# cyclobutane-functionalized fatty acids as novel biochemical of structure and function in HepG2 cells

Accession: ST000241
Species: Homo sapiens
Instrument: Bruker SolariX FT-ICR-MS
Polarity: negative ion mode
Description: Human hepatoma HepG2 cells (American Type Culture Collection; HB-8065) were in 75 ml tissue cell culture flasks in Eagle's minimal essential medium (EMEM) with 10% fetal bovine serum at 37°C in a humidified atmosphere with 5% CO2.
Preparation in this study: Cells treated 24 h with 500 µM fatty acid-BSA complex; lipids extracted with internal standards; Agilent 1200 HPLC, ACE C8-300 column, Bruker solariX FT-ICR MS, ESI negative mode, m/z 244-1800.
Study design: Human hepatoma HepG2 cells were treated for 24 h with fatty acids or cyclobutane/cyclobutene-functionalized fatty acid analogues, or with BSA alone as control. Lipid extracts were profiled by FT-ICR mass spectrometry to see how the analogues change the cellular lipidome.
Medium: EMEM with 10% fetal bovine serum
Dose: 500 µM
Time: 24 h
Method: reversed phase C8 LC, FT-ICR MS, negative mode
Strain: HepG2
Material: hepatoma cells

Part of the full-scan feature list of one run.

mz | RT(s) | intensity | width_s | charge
806.476 | 1427 | 2.8e5 | 15 | -
800.524 | 1429 | 2.9e5 | 93 | -
846.563 | 1430 | 9.5e5 | 73 | -
832.490 | 1431 | 2.1e5 | 17 | -
679.501 | 1432 | 2.1e5 | 29 | -
778.541 | 1433 | 6.6e5 | 80 | -
760.473 | 1436 | 3.5e5 | 13 | 1
933.579 | 1436 | 2.0e5 | 13 | 1
733.533 | 1437 | 2.1e5 | 30 | -
907.564 | 1438 | 8.8e5 | 15 | 1
810.544 | 1439 | 3.1e5 | 15 | -
832.548 | 1440 | 1.2e6 | 20 | 1
732.501 | 1442 | 5.1e5 | 13 | 1
745.484 | 1442 | 2.7e5 | 10 | 1
760.531 | 1444 | 1.3e6 | 15 | -
984.561 | 1446 | 1.8e5 | 13 | 1
874.593 | 1447 | 6.4e5 | 81 | 1
761.534 | 1447 | 6.4e5 | 14 | 1
779.544 | 1448 | 2.7e5 | 70 | -
848.557 | 1449 | 2.1e5 | 84 | -
909.522 | 1449 | 4.2e5 | 11 | 1
717.491 | 1450 | 2.0e5 | 17 | 1
710.460 | 1451 | 2.5e5 | 13 | 1
786.545 | 1452 | 2.3e6 | 14 | 1
773.514 | 1452 | 5.3e5 | 13 | 1
732.465 | 1454 | 3.8e5 | 18 | -
861.515 | 1454 | 2.9e5 | 8 | -
554.469 | 1455 | 1.9e5 | 9 | 1
859.510 | 1457 | 1.9e6 | 10 | 1
685.538 | 1457 | 1.9e5 | 13 | -
922.583 | 1458 | 6.6e5 | 10 | 1
733.468 | 1458 | 2.2e5 | 17 | -
830.532 | 1458 | 6.0e5 | 22 | 1
736.475 | 1459 | 1.5e6 | 10 | 1
683.532 | 1460 | 1.2e6 | 12 | 1
655.502 | 1460 | 7.6e5 | 13 | 1
709.546 | 1462 | 8.5e5 | 13 | -
295.196 | 1462 | 7.1e5 | 9 | -
758.515 | 1464 | 1.6e6 | 14 | 1
710.550 | 1465 | 3.5e5 | 13 | -
